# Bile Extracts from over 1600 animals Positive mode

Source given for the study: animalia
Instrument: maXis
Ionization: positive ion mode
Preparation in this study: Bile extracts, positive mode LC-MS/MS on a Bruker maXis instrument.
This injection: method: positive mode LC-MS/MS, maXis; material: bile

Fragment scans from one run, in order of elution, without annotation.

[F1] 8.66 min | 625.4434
| m/z | rel. int. |
|---|---|
| 317.208 | 100 |
| 318.212 | 16 |
| 331.221 | 31 |
| 335.219 | 21 |
| 343.185 | 17 |
| 349.234 | 24 |
| 622.026 | 62 |
| 623.036 | 28 |
| 623.432 | 21 |
| 625.441 | 79 |

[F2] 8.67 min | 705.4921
| m/z | rel. int. |
|---|---|
| 209.115 | 56 |
| 223.134 | 35 |
| 261.143 | 52 |
| 265.138 | 100 |
| 295.151 | 43 |
| 325.160 | 44 |
| 395.239 | 44 |
| 519.359 | 28 |
| 605.401 | 51 |
| 705.496 | 39 |

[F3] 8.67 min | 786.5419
| m/z | rel. int. |
|---|---|
| 184.072 | 100 |
| 185.083 | 15 |
| 226.949 | 14 |
| 378.915 | 17 |
| 404.213 | 11 |
| 783.535 | 16 |
| 783.586 | 13 |
| 784.509 | 20 |
| 784.579 | 17 |
| 786.542 | 48 |

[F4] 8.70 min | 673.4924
| m/z | rel. int. |
|---|---|
| 209.114 | 13 |
| 225.108 | 10 |
| 261.144 | 23 |
| 295.149 | 38 |
| 296.157 | 8 |
| 333.238 | 21 |
| 349.232 | 17 |
| 367.248 | 6 |
| 671.484 | 21 |
| 673.501 | 100 |

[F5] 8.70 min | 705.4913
| m/z | rel. int. |
|---|---|
| 209.113 | 61 |
| 223.129 | 23 |
| 239.126 | 22 |
| 261.142 | 48 |
| 265.140 | 100 |
| 295.145 | 25 |
| 325.159 | 49 |
| 395.241 | 30 |
| 605.414 | 35 |
| 705.493 | 36 |

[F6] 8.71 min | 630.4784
| m/z | rel. int. |
|---|---|
| 209.114 | 33 |
| 317.202 | 14 |
| 331.231 | 11 |
| 347.215 | 21 |
| 349.233 | 76 |
| 350.235 | 19 |
| 627.417 | 19 |
| 627.457 | 53 |
| 628.463 | 30 |
| 630.481 | 100 |

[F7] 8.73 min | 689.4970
| m/z | rel. int. |
|---|---|
| 223.131 | 21 |
| 261.142 | 85 |
| 309.166 | 100 |
| 310.168 | 15 |
| 331.227 | 14 |
| 333.238 | 15 |
| 349.232 | 49 |
| 379.245 | 12 |
| 687.465 | 23 |
| 689.490 | 54 |

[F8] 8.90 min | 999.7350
| m/z | rel. int. |
|---|---|
| 263.196 | 5 |
| 313.178 | 65 |
| 314.184 | 13 |
| 315.181 | 4 |
| 469.333 | 12 |
| 470.323 | 4 |
| 553.275 | 6 |
| 553.387 | 100 |
| 554.390 | 34 |
| 555.389 | 10 |

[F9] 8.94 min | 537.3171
| m/z | rel. int. |
|---|---|
| 149.023 | 12 |
| 171.001 | 11 |
| 189.017 | 26 |
| 200.953 | 8 |
| 329.171 | 53 |
| 330.175 | 14 |
| 469.326 | 100 |
| 470.334 | 31 |
| 471.348 | 7 |
| 535.423 | 8 |

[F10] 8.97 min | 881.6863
| m/z | rel. int. |
|---|---|
| 187.035 | 5 |
| 329.170 | 12 |
| 435.341 | 29 |
| 436.342 | 8 |
| 453.330 | 9 |
| 454.341 | 3 |
| 469.326 | 100 |
| 470.264 | 4 |
| 470.332 | 30 |
| 471.331 | 4 |

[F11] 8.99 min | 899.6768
| m/z | rel. int. |
|---|---|
| 187.035 | 96 |
| 188.037 | 11 |
| 205.047 | 6 |
| 329.173 | 2 |
| 453.332 | 100 |
| 454.334 | 31 |
| 455.341 | 6 |
| 469.327 | 18 |
| 470.333 | 5 |
| 697.481 | 2 |

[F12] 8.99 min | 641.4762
| m/z | rel. int. |
|---|---|
| 209.113 | 5 |
| 331.224 | 6 |
| 347.219 | 17 |
| 349.237 | 14 |
| 351.246 | 6 |
| 361.234 | 21 |
| 363.245 | 7 |
| 624.437 | 5 |
| 639.460 | 16 |
| 641.474 | 100 |

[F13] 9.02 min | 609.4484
| m/z | rel. int. |
|---|---|
| 200.953 | 4 |
| 317.207 | 100 |
| 318.209 | 21 |
| 319.208 | 3 |
| 329.206 | 3 |
| 331.224 | 11 |
| 332.225 | 2 |
| 607.422 | 4 |
| 607.472 | 4 |
| 609.457 | 8 |

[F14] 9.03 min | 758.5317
| m/z | rel. int. |
|---|---|
| 226.951 | 4 |
| 379.207 | 3 |
| 476.143 | 2 |
| 476.275 | 100 |
| 477.179 | 3 |
| 477.282 | 22 |
| 478.285 | 3 |
| 756.433 | 3 |
| 756.521 | 8 |
| 758.529 | 49 |

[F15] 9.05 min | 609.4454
| m/z | rel. int. |
|---|---|
| 200.947 | 6 |
| 317.207 | 100 |
| 318.210 | 19 |
| 319.214 | 3 |
| 329.211 | 6 |
| 331.222 | 12 |
| 350.236 | 3 |
| 606.478 | 7 |
| 607.472 | 6 |
| 609.450 | 9 |

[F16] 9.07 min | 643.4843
| m/z | rel. int. |
|---|---|
| 209.112 | 7 |
| 331.224 | 7 |
| 333.239 | 4 |
| 347.218 | 10 |
| 349.234 | 17 |
| 364.190 | 4 |
| 614.457 | 7 |
| 640.444 | 4 |
| 641.474 | 67 |
| 643.485 | 100 |

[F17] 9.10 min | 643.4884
| m/z | rel. int. |
|---|---|
| 209.112 | 9 |
| 331.226 | 6 |
| 333.240 | 3 |
| 335.144 | 3 |
| 347.215 | 12 |
| 349.166 | 3 |
| 349.232 | 10 |
| 351.257 | 3 |
| 641.475 | 58 |
| 643.486 | 100 |

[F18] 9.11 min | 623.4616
| m/z | rel. int. |
|---|---|
| 261.145 | 29 |
| 303.202 | 15 |
| 330.216 | 22 |
| 332.233 | 23 |
| 393.968 | 15 |
| 413.984 | 15 |
| 477.991 | 24 |
| 540.012 | 57 |
| 558.010 | 15 |
| 623.467 | 100 |

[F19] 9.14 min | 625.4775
| m/z | rel. int. |
|---|---|
| 261.145 | 28 |
| 317.209 | 13 |
| 330.215 | 16 |
| 332.225 | 23 |
| 343.191 | 12 |
| 540.012 | 19 |
| 622.030 | 95 |
| 623.033 | 31 |
| 623.461 | 74 |
| 625.477 | 100 |

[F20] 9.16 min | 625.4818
| m/z | rel. int. |
|---|---|
| 189.124 | 9 |
| 219.136 | 10 |
| 233.151 | 30 |
| 234.155 | 9 |
| 261.143 | 12 |
| 332.234 | 15 |
| 622.029 | 36 |
| 623.034 | 16 |
| 623.467 | 30 |
| 625.479 | 100 |

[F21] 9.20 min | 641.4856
| m/z | rel. int. |
|---|---|
| 139.121 | 10 |
| 165.090 | 100 |
| 166.093 | 12 |
| 167.117 | 41 |
| 168.119 | 4 |
| 209.114 | 14 |
| 213.122 | 83 |
| 214.125 | 9 |
| 363.248 | 19 |
| 641.476 | 10 |

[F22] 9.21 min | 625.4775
| m/z | rel. int. |
|---|---|
| 219.134 | 9 |
| 233.152 | 15 |
| 261.146 | 14 |
| 275.165 | 6 |
| 332.225 | 9 |
| 364.224 | 9 |
| 622.022 | 14 |
| 623.413 | 8 |
| 623.464 | 18 |
| 625.478 | 100 |

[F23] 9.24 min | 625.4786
| m/z | rel. int. |
|---|---|
| 189.124 | 7 |
| 219.134 | 7 |
| 233.148 | 13 |
| 261.145 | 20 |
| 331.222 | 7 |
| 332.231 | 9 |
| 622.025 | 15 |
| 623.022 | 7 |
| 623.461 | 14 |
| 625.477 | 100 |

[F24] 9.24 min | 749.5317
| m/z | rel. int. |
|---|---|
| 147.038 | 8 |
| 165.086 | 2 |
| 304.162 | 43 |
| 305.165 | 6 |
| 468.309 | 2 |
| 746.560 | 3 |
| 747.467 | 2 |
| 747.524 | 3 |
| 747.556 | 3 |
| 749.532 | 100 |

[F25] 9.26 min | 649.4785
| m/z | rel. int. |
|---|---|
| 204.111 | 7 |
| 205.115 | 4 |
| 468.353 | 22 |
| 469.359 | 8 |
| 646.422 | 4 |
| 646.463 | 7 |
| 646.513 | 12 |
| 647.436 | 5 |
| 647.500 | 12 |
| 649.477 | 100 |

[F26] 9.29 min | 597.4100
| m/z | rel. int. |
|---|---|
| 165.089 | 11 |
| 204.099 | 14 |
| 256.066 | 11 |
| 296.119 | 12 |
| 297.131 | 18 |
| 317.210 | 24 |
| 562.420 | 10 |
| 563.426 | 15 |
| 594.431 | 8 |
| 597.407 | 100 |

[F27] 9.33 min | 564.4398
| m/z | rel. int. |
|---|---|
| 121.057 | 6 |
| 152.083 | 6 |
| 158.965 | 18 |
| 226.952 | 10 |
| 298.133 | 7 |
| 561.442 | 9 |
| 562.404 | 8 |
| 562.454 | 10 |
| 562.529 | 5 |
| 564.439 | 100 |

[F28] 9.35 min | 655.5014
| m/z | rel. int. |
|---|---|
| 153.135 | 11 |
| 165.090 | 98 |
| 166.094 | 7 |
| 181.131 | 50 |
| 225.122 | 20 |
| 227.137 | 100 |
| 228.140 | 11 |
| 333.239 | 8 |
| 652.483 | 15 |
| 655.494 | 6 |

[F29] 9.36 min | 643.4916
| m/z | rel. int. |
|---|---|
| 165.091 | 14 |
| 209.114 | 25 |
| 213.120 | 12 |
| 261.143 | 27 |
| 331.223 | 15 |
| 349.233 | 12 |
| 361.226 | 14 |
| 363.255 | 14 |
| 641.464 | 28 |
| 643.491 | 100 |

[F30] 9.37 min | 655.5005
| m/z | rel. int. |
|---|---|
| 165.090 | 81 |
| 166.094 | 9 |
| 181.133 | 58 |
| 182.131 | 8 |
| 225.123 | 32 |
| 227.136 | 100 |
| 228.140 | 15 |
| 333.237 | 10 |
| 652.490 | 33 |
| 653.492 | 13 |

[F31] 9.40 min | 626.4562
| m/z | rel. int. |
|---|---|
| 139.085 | 24 |
| 165.090 | 48 |
| 199.105 | 96 |
| 200.108 | 9 |
| 201.112 | 54 |
| 202.119 | 20 |
| 216.136 | 100 |
| 217.141 | 34 |
| 261.144 | 21 |
| 310.142 | 9 |

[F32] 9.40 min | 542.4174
| m/z | rel. int. |
|---|---|
| 114.052 | 7 |
| 128.069 | 95 |
| 129.072 | 6 |
| 151.074 | 100 |
| 152.078 | 7 |
| 165.089 | 3 |
| 191.103 | 11 |
| 444.359 | 3 |
| 525.476 | 4 |
| 540.423 | 4 |

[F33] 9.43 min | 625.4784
| m/z | rel. int. |
|---|---|
| 139.084 | 14 |
| 165.088 | 29 |
| 199.106 | 63 |
| 201.112 | 33 |
| 202.119 | 14 |
| 216.137 | 79 |
| 217.142 | 27 |
| 261.143 | 22 |
| 622.034 | 18 |
| 625.476 | 100 |

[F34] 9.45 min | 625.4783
| m/z | rel. int. |
|---|---|
| 139.083 | 20 |
| 165.088 | 42 |
| 199.107 | 83 |
| 201.115 | 53 |
| 202.120 | 14 |
| 216.136 | 88 |
| 217.143 | 23 |
| 331.224 | 17 |
| 622.029 | 35 |
| 625.478 | 100 |

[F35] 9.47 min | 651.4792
| m/z | rel. int. |
|---|---|
| 220.098 | 26 |
| 225.129 | 33 |
| 234.116 | 51 |
| 324.157 | 26 |
| 618.453 | 34 |
| 634.498 | 34 |
| 648.500 | 100 |
| 649.464 | 54 |
| 649.494 | 52 |
| 651.482 | 75 |

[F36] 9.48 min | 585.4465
| m/z | rel. int. |
|---|---|
| 165.089 | 46 |
| 249.143 | 7 |
| 302.156 | 7 |
| 306.274 | 8 |
| 329.145 | 9 |
| 329.207 | 77 |
| 330.207 | 16 |
| 331.219 | 25 |
| 583.476 | 20 |
| 585.443 | 100 |

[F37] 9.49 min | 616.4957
| m/z | rel. int. |
|---|---|
| 209.114 | 44 |
| 317.205 | 25 |
| 331.228 | 25 |
| 332.225 | 22 |
| 333.240 | 100 |
| 334.242 | 37 |
| 363.247 | 77 |
| 613.474 | 69 |
| 614.478 | 57 |
| 616.503 | 35 |

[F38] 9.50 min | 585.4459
| m/z | rel. int. |
|---|---|
| 128.067 | 18 |
| 165.089 | 59 |
| 306.276 | 20 |
| 317.209 | 33 |
| 329.209 | 69 |
| 330.212 | 16 |
| 331.227 | 20 |
| 427.344 | 10 |
| 583.482 | 27 |
| 585.449 | 100 |

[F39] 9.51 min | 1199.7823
| m/z | rel. int. |
|---|---|
| 226.954 | 5 |
| 328.192 | 4 |
| 450.258 | 5 |
| 455.161 | 4 |
| 460.224 | 3 |
| 603.337 | 5 |
| 729.301 | 4 |
| 1197.804 | 5 |
| 1199.774 | 100 |

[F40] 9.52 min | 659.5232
| m/z | rel. int. |
|---|---|
| 149.094 | 5 |
| 165.092 | 5 |
| 202.125 | 8 |
| 317.206 | 8 |
| 333.238 | 22 |
| 349.238 | 8 |
| 599.484 | 6 |
| 632.468 | 6 |
| 657.503 | 24 |
| 659.518 | 100 |

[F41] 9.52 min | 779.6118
| m/z | rel. int. |
|---|---|
| 147.041 | 9 |
| 331.221 | 64 |
| 332.195 | 30 |
| 333.235 | 16 |
| 469.375 | 13 |
| 470.375 | 13 |
| 777.357 | 7 |
| 777.410 | 9 |
| 777.568 | 100 |
| 779.605 | 60 |

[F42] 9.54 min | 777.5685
| m/z | rel. int. |
|---|---|
| 147.041 | 8 |
| 331.223 | 24 |
| 332.194 | 38 |
| 333.201 | 5 |
| 333.243 | 6 |
| 334.199 | 3 |
| 469.356 | 4 |
| 470.373 | 6 |
| 775.555 | 5 |
| 777.569 | 100 |

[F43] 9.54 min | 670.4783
| m/z | rel. int. |
|---|---|
| 235.124 | 4 |
| 605.469 | 4 |
| 612.435 | 8 |
| 613.422 | 4 |
| 655.431 | 4 |
| 666.502 | 4 |
| 667.499 | 19 |
| 668.423 | 4 |
| 668.501 | 7 |
| 670.484 | 100 |

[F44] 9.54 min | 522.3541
| m/z | rel. int. |
|---|---|
| 135.081 | 5 |
| 184.889 | 7 |
| 207.111 | 6 |
| 270.308 | 8 |
| 453.375 | 13 |
| 454.393 | 7 |
| 494.407 | 6 |
| 519.445 | 7 |
| 520.473 | 10 |
| 522.353 | 100 |

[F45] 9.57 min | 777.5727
| m/z | rel. int. |
|---|---|
| 147.041 | 7 |
| 331.224 | 27 |
| 332.196 | 43 |
| 333.204 | 8 |
| 333.241 | 11 |
| 469.370 | 7 |
| 470.368 | 4 |
| 471.382 | 3 |
| 775.560 | 6 |
| 777.567 | 100 |

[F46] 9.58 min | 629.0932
| m/z | rel. int. |
|---|---|
| 165.089 | 9 |
| 199.104 | 13 |
| 216.139 | 10 |
| 331.224 | 9 |
| 495.369 | 28 |
| 562.507 | 11 |
| 625.478 | 28 |
| 626.403 | 10 |
| 626.469 | 36 |
| 627.498 | 100 |

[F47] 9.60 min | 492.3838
| m/z | rel. int. |
|---|---|
| 165.090 | 11 |
| 207.102 | 61 |
| 208.109 | 9 |
| 232.132 | 77 |
| 233.136 | 35 |
| 234.135 | 7 |
| 258.148 | 17 |
| 272.160 | 6 |
| 413.380 | 5 |
| 492.383 | 100 |

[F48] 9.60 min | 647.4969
| m/z | rel. int. |
|---|---|
| 246.109 | 17 |
| 324.156 | 18 |
| 367.245 | 24 |
| 630.458 | 44 |
| 631.468 | 21 |
| 632.471 | 100 |
| 633.470 | 31 |
| 634.488 | 18 |
| 645.499 | 35 |
| 647.495 | 63 |

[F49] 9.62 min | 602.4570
| m/z | rel. int. |
|---|---|
| 321.132 | 23 |
| 322.140 | 14 |
| 323.152 | 17 |
| 391.211 | 9 |
| 446.268 | 9 |
| 474.293 | 14 |
| 516.349 | 10 |
| 587.430 | 17 |
| 600.471 | 11 |
| 602.459 | 100 |

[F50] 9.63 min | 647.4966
| m/z | rel. int. |
|---|---|
| 202.121 | 29 |
| 209.115 | 26 |
| 363.241 | 28 |
| 367.241 | 57 |
| 630.480 | 54 |
| 631.473 | 37 |
| 632.466 | 93 |
| 633.475 | 34 |
| 645.502 | 83 |
| 647.503 | 100 |

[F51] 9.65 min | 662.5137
| m/z | rel. int. |
|---|---|
| 165.090 | 12 |
| 192.135 | 8 |
| 202.122 | 39 |
| 203.124 | 8 |
| 216.137 | 7 |
| 217.135 | 8 |
| 234.148 | 100 |
| 235.151 | 22 |
| 659.515 | 16 |
| 660.535 | 12 |

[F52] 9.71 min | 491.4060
| m/z | rel. int. |
|---|---|
| 109.099 | 3 |
| 166.087 | 4 |
| 176.074 | 4 |
| 193.022 | 3 |
| 232.122 | 7 |
| 233.114 | 4 |
| 236.211 | 4 |
| 440.410 | 3 |
| 489.427 | 3 |
| 491.405 | 100 |

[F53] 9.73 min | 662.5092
| m/z | rel. int. |
|---|---|
| 165.090 | 9 |
| 192.135 | 3 |
| 202.121 | 44 |
| 203.127 | 6 |
| 216.136 | 6 |
| 217.147 | 6 |
| 234.146 | 100 |
| 235.148 | 14 |
| 659.532 | 5 |
| 660.517 | 5 |

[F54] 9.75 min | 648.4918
| m/z | rel. int. |
|---|---|
| 364.186 | 12 |
| 587.456 | 10 |
| 615.449 | 12 |
| 630.486 | 100 |
| 631.488 | 52 |
| 632.486 | 14 |
| 633.460 | 13 |
| 645.521 | 8 |
| 646.494 | 7 |
| 648.496 | 25 |

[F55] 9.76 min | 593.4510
| m/z | rel. int. |
|---|---|
| 311.227 | 18 |
| 317.212 | 9 |
| 333.215 | 6 |
| 334.240 | 9 |
| 533.525 | 6 |
| 590.489 | 19 |
| 591.369 | 6 |
| 591.436 | 12 |
| 591.491 | 23 |
| 593.453 | 100 |

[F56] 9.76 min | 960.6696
| m/z | rel. int. |
|---|---|
| 226.948 | 23 |
| 293.252 | 10 |
| 491.398 | 100 |
| 492.410 | 26 |
| 494.405 | 11 |
| 629.474 | 10 |
| 957.633 | 15 |
| 957.734 | 30 |
| 958.701 | 19 |
| 960.664 | 32 |

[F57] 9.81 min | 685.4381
| m/z | rel. int. |
|---|---|
| 683.509 | 1 |
| 685.437 | 100 |

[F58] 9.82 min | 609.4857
| m/z | rel. int. |
|---|---|
| 167.051 | 37 |
| 239.098 | 35 |
| 285.012 | 44 |
| 299.060 | 45 |
| 316.235 | 44 |
| 331.214 | 79 |
| 355.066 | 61 |
| 606.452 | 83 |
| 607.451 | 100 |
| 609.486 | 60 |

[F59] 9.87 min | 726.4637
| m/z | rel. int. |
|---|---|
| 685.434 | 100 |
| 686.437 | 45 |
| 687.441 | 10 |
| 688.444 | 1 |
| 726.469 | 1 |

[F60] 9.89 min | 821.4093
| m/z | rel. int. |
|---|---|
| 157.082 | 5 |
| 226.939 | 3 |
| 685.433 | 100 |
| 686.241 | 5 |
| 686.318 | 4 |
| 686.440 | 52 |
| 687.437 | 16 |
| 726.465 | 4 |
| 753.601 | 9 |
| 819.593 | 6 |

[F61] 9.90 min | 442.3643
| m/z | rel. int. |
|---|---|
| 135.079 | 6 |
| 176.026 | 6 |
| 176.071 | 89 |
| 177.071 | 4 |
| 178.080 | 12 |
| 180.066 | 4 |
| 219.126 | 4 |
| 442.367 | 100 |

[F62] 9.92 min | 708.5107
| m/z | rel. int. |
|---|---|
| 200.947 | 18 |
| 439.202 | 19 |
| 495.262 | 100 |
| 496.257 | 22 |
| 551.329 | 76 |
| 552.330 | 42 |
| 553.336 | 16 |
| 607.390 | 80 |
| 608.396 | 33 |
| 663.438 | 33 |

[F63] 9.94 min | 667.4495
| m/z | rel. int. |
|---|---|
| 200.952 | 20 |
| 226.947 | 45 |
| 241.154 | 100 |
| 311.288 | 34 |
| 496.261 | 24 |
| 552.325 | 24 |
| 608.398 | 19 |
| 664.479 | 25 |
| 665.477 | 23 |
| 667.449 | 27 |

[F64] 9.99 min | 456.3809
| m/z | rel. int. |
|---|---|
| 190.085 | 34 |
| 191.091 | 7 |
| 192.101 | 2 |
| 456.379 | 100 |

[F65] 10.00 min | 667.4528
| m/z | rel. int. |
|---|---|
| 181.130 | 19 |
| 226.952 | 26 |
| 241.152 | 100 |
| 311.285 | 20 |
| 317.203 | 21 |
| 552.336 | 18 |
| 664.468 | 26 |
| 664.509 | 20 |
| 665.509 | 23 |
| 667.447 | 28 |

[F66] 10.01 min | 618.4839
| m/z | rel. int. |
|---|---|
| 202.123 | 27 |
| 216.131 | 7 |
| 217.149 | 9 |
| 540.005 | 6 |
| 576.432 | 6 |
| 602.459 | 27 |
| 603.456 | 20 |
| 615.490 | 11 |
| 616.493 | 8 |
| 618.486 | 100 |

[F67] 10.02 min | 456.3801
| m/z | rel. int. |
|---|---|
| 148.073 | 1 |
| 190.084 | 51 |
| 191.091 | 9 |
| 192.097 | 1 |
| 456.380 | 100 |

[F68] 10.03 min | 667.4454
| m/z | rel. int. |
|---|---|
| 165.092 | 27 |
| 181.134 | 20 |
| 226.950 | 44 |
| 241.155 | 100 |
| 242.157 | 14 |
| 311.291 | 37 |
| 664.503 | 33 |
| 665.449 | 32 |
| 665.514 | 44 |
| 667.453 | 82 |

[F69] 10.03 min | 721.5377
| m/z | rel. int. |
|---|---|
| 219.138 | 7 |
| 429.369 | 8 |
| 484.404 | 6 |
| 685.413 | 24 |
| 685.453 | 28 |
| 718.457 | 7 |
| 718.562 | 6 |
| 719.513 | 13 |
| 719.589 | 10 |
| 721.533 | 100 |

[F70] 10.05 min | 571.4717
| m/z | rel. int. |
|---|---|
| 158.963 | 8 |
| 176.066 | 8 |
| 291.225 | 10 |
| 303.227 | 9 |
| 306.169 | 10 |
| 538.429 | 9 |
| 538.461 | 17 |
| 569.425 | 10 |
| 569.487 | 11 |
| 571.469 | 100 |

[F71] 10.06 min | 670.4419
| m/z | rel. int. |
|---|---|
| 158.959 | 10 |
| 165.091 | 13 |
| 181.129 | 17 |
| 241.155 | 27 |
| 667.446 | 10 |
| 667.474 | 12 |
| 667.535 | 28 |
| 668.421 | 10 |
| 668.538 | 17 |
| 670.445 | 100 |

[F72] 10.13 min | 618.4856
| m/z | rel. int. |
|---|---|
| 188.106 | 6 |
| 201.113 | 47 |
| 202.120 | 27 |
| 203.126 | 3 |
| 216.136 | 100 |
| 217.143 | 48 |
| 218.144 | 7 |
| 331.221 | 3 |
| 562.424 | 4 |
| 618.486 | 15 |

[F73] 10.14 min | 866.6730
| m/z | rel. int. |
|---|---|
| 158.962 | 10 |
| 200.949 | 3 |
| 226.951 | 13 |
| 294.929 | 3 |
| 333.219 | 3 |
| 597.483 | 3 |
| 863.659 | 3 |
| 864.518 | 3 |
| 864.666 | 4 |
| 866.673 | 100 |

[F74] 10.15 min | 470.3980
| m/z | rel. int. |
|---|---|
| 189.019 | 1 |
| 204.104 | 20 |
| 205.104 | 4 |
| 206.113 | 2 |
| 339.245 | 1 |
| 468.293 | 1 |
| 470.397 | 100 |

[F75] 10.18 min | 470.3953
| m/z | rel. int. |
|---|---|
| 109.100 | 2 |
| 200.955 | 3 |
| 204.051 | 2 |
| 204.099 | 21 |
| 205.102 | 8 |
| 206.088 | 2 |
| 318.235 | 2 |
| 468.402 | 4 |
| 470.397 | 100 |

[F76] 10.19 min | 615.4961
| m/z | rel. int. |
|---|---|
| 173.084 | 5 |
| 201.112 | 52 |
| 202.123 | 22 |
| 216.139 | 100 |
| 217.144 | 46 |
| 331.222 | 34 |
| 602.426 | 6 |
| 602.463 | 7 |
| 603.458 | 5 |
| 615.492 | 30 |

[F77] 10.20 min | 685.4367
| m/z | rel. int. |
|---|---|
| 158.964 | 3 |
| 226.949 | 4 |
| 447.276 | 3 |
| 612.396 | 4 |
| 615.478 | 3 |
| 682.508 | 3 |
| 682.557 | 4 |
| 683.493 | 8 |
| 683.558 | 5 |
| 685.434 | 100 |

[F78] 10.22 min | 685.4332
| m/z | rel. int. |
|---|---|
| 216.918 | 3 |
| 331.218 | 4 |
| 389.239 | 4 |
| 406.331 | 2 |
| 505.328 | 3 |
| 615.496 | 5 |
| 682.547 | 3 |
| 683.482 | 5 |
| 683.562 | 7 |
| 685.430 | 100 |

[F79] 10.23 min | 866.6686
| m/z | rel. int. |
|---|---|
| 158.963 | 6 |
| 226.951 | 23 |
| 251.127 | 3 |
| 270.970 | 4 |
| 294.940 | 4 |
| 315.220 | 3 |
| 729.549 | 3 |
| 733.576 | 3 |
| 864.683 | 3 |
| 866.663 | 100 |

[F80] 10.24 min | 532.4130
| m/z | rel. int. |
|---|---|
| 134.998 | 2 |
| 148.074 | 1 |
| 158.963 | 3 |
| 188.066 | 2 |
| 200.949 | 1 |
| 226.959 | 1 |
| 266.116 | 25 |
| 267.122 | 9 |
| 268.119 | 1 |
| 532.414 | 100 |

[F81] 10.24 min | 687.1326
| m/z | rel. int. |
|---|---|
| 275.101 | 3 |
| 617.512 | 5 |
| 683.567 | 4 |
| 684.437 | 8 |
| 684.479 | 8 |
| 684.567 | 3 |
| 685.281 | 3 |
| 685.434 | 100 |
| 685.531 | 13 |
| 687.139 | 43 |

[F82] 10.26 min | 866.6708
| m/z | rel. int. |
|---|---|
| 158.965 | 7 |
| 216.925 | 4 |
| 226.950 | 30 |
| 294.925 | 6 |
| 315.224 | 8 |
| 500.327 | 4 |
| 731.512 | 6 |
| 732.515 | 6 |
| 863.605 | 6 |
| 866.667 | 100 |

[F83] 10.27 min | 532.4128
| m/z | rel. int. |
|---|---|
| 135.000 | 2 |
| 158.966 | 2 |
| 188.068 | 2 |
| 266.047 | 2 |
| 266.115 | 33 |
| 267.069 | 1 |
| 267.121 | 10 |
| 268.127 | 4 |
| 530.468 | 1 |
| 532.415 | 100 |

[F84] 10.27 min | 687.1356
| m/z | rel. int. |
|---|---|
| 186.120 | 6 |
| 359.030 | 10 |
| 430.091 | 7 |
| 684.506 | 10 |
| 684.594 | 8 |
| 685.350 | 11 |
| 685.440 | 100 |
| 685.538 | 9 |
| 685.588 | 14 |
| 687.135 | 38 |

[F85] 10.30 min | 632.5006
| m/z | rel. int. |
|---|---|
| 151.075 | 13 |
| 158.963 | 20 |
| 188.108 | 7 |
| 201.114 | 39 |
| 202.120 | 15 |
| 216.137 | 100 |
| 217.142 | 29 |
| 226.949 | 27 |
| 415.354 | 10 |
| 632.504 | 20 |

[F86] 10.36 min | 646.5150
| m/z | rel. int. |
|---|---|
| 165.087 | 13 |
| 191.106 | 16 |
| 201.114 | 40 |
| 202.119 | 15 |
| 205.124 | 7 |
| 216.137 | 100 |
| 217.139 | 26 |
| 429.358 | 19 |
| 430.370 | 11 |
| 646.507 | 9 |

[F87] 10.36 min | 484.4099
| m/z | rel. int. |
|---|---|
| 135.003 | 3 |
| 158.955 | 3 |
| 160.071 | 3 |
| 213.007 | 2 |
| 218.106 | 11 |
| 218.119 | 14 |
| 219.121 | 7 |
| 441.195 | 2 |
| 482.354 | 3 |
| 484.407 | 100 |

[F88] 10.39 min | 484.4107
| m/z | rel. int. |
|---|---|
| 135.078 | 2 |
| 218.120 | 23 |
| 219.118 | 6 |
| 349.223 | 2 |
| 484.413 | 100 |

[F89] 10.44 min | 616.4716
| m/z | rel. int. |
|---|---|
| 149.092 | 14 |
| 165.091 | 12 |
| 204.100 | 47 |
| 205.105 | 10 |
| 337.168 | 15 |
| 362.171 | 12 |
| 418.241 | 9 |
| 530.373 | 9 |
| 602.453 | 21 |
| 616.468 | 100 |

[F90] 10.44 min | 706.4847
| m/z | rel. int. |
|---|---|
| 158.970 | 29 |
| 226.950 | 100 |
| 362.929 | 27 |
| 674.468 | 14 |
| 675.460 | 15 |
| 703.517 | 16 |
| 703.556 | 21 |
| 704.563 | 15 |
| 704.616 | 19 |
| 706.478 | 17 |

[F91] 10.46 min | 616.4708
| m/z | rel. int. |
|---|---|
| 149.096 | 24 |
| 204.101 | 49 |
| 337.163 | 23 |
| 362.168 | 23 |
| 369.156 | 25 |
| 418.233 | 10 |
| 460.266 | 10 |
| 530.365 | 13 |
| 602.454 | 26 |
| 616.475 | 100 |

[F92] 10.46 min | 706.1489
| m/z | rel. int. |
|---|---|
| 158.964 | 10 |
| 226.950 | 100 |
| 227.951 | 14 |
| 362.931 | 21 |
| 430.908 | 10 |
| 674.483 | 15 |
| 703.531 | 14 |
| 703.609 | 14 |
| 704.613 | 16 |
| 706.149 | 48 |

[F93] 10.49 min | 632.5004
| m/z | rel. int. |
|---|---|
| 151.074 | 11 |
| 201.113 | 15 |
| 202.120 | 35 |
| 214.122 | 17 |
| 216.137 | 53 |
| 217.142 | 22 |
| 226.947 | 20 |
| 616.470 | 19 |
| 630.484 | 22 |
| 632.501 | 100 |

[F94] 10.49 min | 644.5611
| m/z | rel. int. |
|---|---|
| 177.089 | 8 |
| 191.106 | 7 |
| 200.950 | 5 |
| 216.102 | 7 |
| 216.134 | 18 |
| 226.945 | 9 |
| 244.130 | 6 |
| 632.453 | 5 |
| 641.507 | 5 |
| 644.553 | 100 |

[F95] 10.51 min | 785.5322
| m/z | rel. int. |
|---|---|
| 226.950 | 15 |
| 233.148 | 8 |
| 255.133 | 22 |
| 493.332 | 26 |
| 511.340 | 12 |
| 743.424 | 7 |
| 743.489 | 15 |
| 744.481 | 6 |
| 781.598 | 5 |
| 785.536 | 100 |

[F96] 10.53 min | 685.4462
| m/z | rel. int. |
|---|---|
| 158.965 | 7 |
| 216.920 | 9 |
| 226.959 | 9 |
| 312.043 | 7 |
| 344.861 | 9 |
| 360.221 | 7 |
| 547.435 | 7 |
| 652.396 | 7 |
| 683.512 | 11 |
| 685.440 | 100 |

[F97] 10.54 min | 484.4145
| m/z | rel. int. |
|---|---|
| 204.097 | 1 |
| 218.117 | 34 |
| 219.121 | 7 |
| 220.127 | 1 |
| 482.402 | 1 |
| 484.414 | 100 |

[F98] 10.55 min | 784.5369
| m/z | rel. int. |
|---|---|
| 226.931 | 71 |
| 226.953 | 100 |
| 362.918 | 43 |
| 493.337 | 50 |
| 781.540 | 61 |
| 781.619 | 85 |
| 782.520 | 65 |
| 782.566 | 65 |
| 782.617 | 63 |
| 784.537 | 52 |

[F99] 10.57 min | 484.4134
| m/z | rel. int. |
|---|---|
| 218.117 | 29 |
| 219.122 | 6 |
| 220.132 | 1 |
| 484.413 | 100 |

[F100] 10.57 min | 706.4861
| m/z | rel. int. |
|---|---|
| 158.965 | 25 |
| 200.957 | 11 |
| 226.950 | 65 |
| 362.922 | 12 |
| 430.910 | 15 |
| 674.479 | 65 |
| 675.483 | 30 |
| 704.566 | 14 |
| 704.611 | 11 |
| 706.488 | 100 |

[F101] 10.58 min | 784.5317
| m/z | rel. int. |
|---|---|
| 158.966 | 50 |
| 226.950 | 100 |
| 493.310 | 63 |
| 717.501 | 56 |
| 743.474 | 45 |
| 780.621 | 57 |
| 781.586 | 100 |
| 782.511 | 47 |
| 782.594 | 77 |
| 784.540 | 92 |

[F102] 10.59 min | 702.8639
| m/z | rel. int. |
|---|---|
| 158.962 | 29 |
| 226.951 | 100 |
| 294.942 | 5 |
| 362.925 | 8 |
| 430.886 | 4 |
| 430.916 | 5 |
| 563.375 | 4 |
| 674.482 | 12 |
| 700.530 | 4 |
| 700.609 | 3 |

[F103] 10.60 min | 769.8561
| m/z | rel. int. |
|---|---|
| 226.952 | 100 |
| 294.941 | 18 |
| 342.022 | 10 |
| 362.926 | 52 |
| 430.921 | 32 |
| 498.902 | 6 |
| 766.604 | 7 |
| 767.515 | 6 |
| 767.577 | 11 |
| 767.613 | 11 |

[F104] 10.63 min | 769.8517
| m/z | rel. int. |
|---|---|
| 226.950 | 100 |
| 294.941 | 16 |
| 362.927 | 50 |
| 430.912 | 32 |
| 431.918 | 5 |
| 498.899 | 7 |
| 766.506 | 8 |
| 766.605 | 9 |
| 767.510 | 7 |
| 767.620 | 8 |

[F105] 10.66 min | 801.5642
| m/z | rel. int. |
|---|---|
| 158.964 | 26 |
| 200.950 | 19 |
| 226.951 | 46 |
| 733.517 | 8 |
| 733.576 | 17 |
| 769.441 | 16 |
| 769.541 | 100 |
| 770.453 | 10 |
| 770.543 | 44 |
| 771.541 | 16 |

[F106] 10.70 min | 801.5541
| m/z | rel. int. |
|---|---|
| 158.964 | 26 |
| 184.069 | 11 |
| 216.138 | 20 |
| 226.951 | 64 |
| 270.978 | 13 |
| 733.583 | 18 |
| 769.452 | 19 |
| 769.541 | 100 |
| 770.549 | 38 |
| 771.523 | 16 |

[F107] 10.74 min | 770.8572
| m/z | rel. int. |
|---|---|
| 158.968 | 10 |
| 226.953 | 100 |
| 294.933 | 11 |
| 342.039 | 7 |
| 362.921 | 39 |
| 430.912 | 27 |
| 498.903 | 9 |
| 704.614 | 57 |
| 705.626 | 20 |
| 767.606 | 8 |

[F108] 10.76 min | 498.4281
| m/z | rel. int. |
|---|---|
| 148.077 | 1 |
| 158.963 | 7 |
| 165.085 | 1 |
| 191.092 | 1 |
| 226.952 | 4 |
| 232.132 | 27 |
| 233.136 | 8 |
| 234.145 | 1 |
| 498.428 | 100 |

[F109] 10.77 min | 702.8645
| m/z | rel. int. |
|---|---|
| 158.962 | 31 |
| 226.951 | 100 |
| 227.955 | 8 |
| 258.190 | 11 |
| 259.187 | 5 |
| 287.138 | 8 |
| 361.221 | 5 |
| 362.924 | 11 |
| 630.480 | 6 |
| 700.494 | 8 |

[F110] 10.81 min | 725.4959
| m/z | rel. int. |
|---|---|
| 158.963 | 6 |
| 226.954 | 6 |
| 319.217 | 10 |
| 685.427 | 23 |
| 686.440 | 13 |
| 689.464 | 5 |
| 722.492 | 8 |
| 723.531 | 7 |
| 723.593 | 6 |
| 725.497 | 100 |

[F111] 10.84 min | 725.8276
| m/z | rel. int. |
|---|---|
| 186.124 | 9 |
| 226.954 | 8 |
| 319.228 | 5 |
| 685.434 | 23 |
| 686.432 | 11 |
| 711.470 | 5 |
| 722.460 | 5 |
| 723.534 | 5 |
| 723.591 | 6 |
| 725.830 | 100 |

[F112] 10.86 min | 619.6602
| m/z | rel. int. |
|---|---|
| 137.057 | 41 |
| 216.925 | 33 |
| 218.115 | 45 |
| 226.947 | 31 |
| 232.132 | 51 |
| 540.008 | 100 |
| 602.450 | 33 |
| 617.463 | 45 |
| 617.533 | 39 |
| 617.558 | 42 |

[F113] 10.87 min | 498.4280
| m/z | rel. int. |
|---|---|
| 158.963 | 3 |
| 226.946 | 2 |
| 230.110 | 1 |
| 232.131 | 27 |
| 233.137 | 7 |
| 234.141 | 1 |
| 265.126 | 1 |
| 498.426 | 100 |

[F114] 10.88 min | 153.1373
| m/z | rel. int. |
|---|---|
| 96.059 | 6 |
| 96.079 | 14 |
| 111.085 | 5 |
| 122.067 | 5 |
| 153.136 | 100 |

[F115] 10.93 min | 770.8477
| m/z | rel. int. |
|---|---|
| 158.966 | 21 |
| 201.141 | 7 |
| 226.951 | 100 |
| 294.941 | 16 |
| 362.927 | 18 |
| 430.894 | 7 |
| 456.392 | 9 |
| 704.626 | 43 |
| 705.616 | 17 |
| 768.606 | 7 |

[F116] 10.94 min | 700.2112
| m/z | rel. int. |
|---|---|
| 158.964 | 18 |
| 226.950 | 100 |
| 294.905 | 4 |
| 294.940 | 9 |
| 331.198 | 4 |
| 362.921 | 25 |
| 430.912 | 10 |
| 631.469 | 5 |
| 697.504 | 4 |
| 698.586 | 4 |

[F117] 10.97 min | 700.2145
| m/z | rel. int. |
|---|---|
| 158.962 | 16 |
| 226.951 | 100 |
| 274.185 | 4 |
| 294.938 | 8 |
| 331.196 | 5 |
| 332.199 | 3 |
| 362.927 | 22 |
| 430.912 | 8 |
| 498.883 | 3 |
| 697.543 | 3 |

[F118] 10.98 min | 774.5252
| m/z | rel. int. |
|---|---|
| 158.958 | 25 |
| 226.950 | 100 |
| 331.224 | 25 |
| 362.926 | 27 |
| 430.905 | 17 |
| 468.358 | 19 |
| 704.608 | 100 |
| 705.615 | 50 |
| 706.631 | 20 |
| 774.526 | 45 |
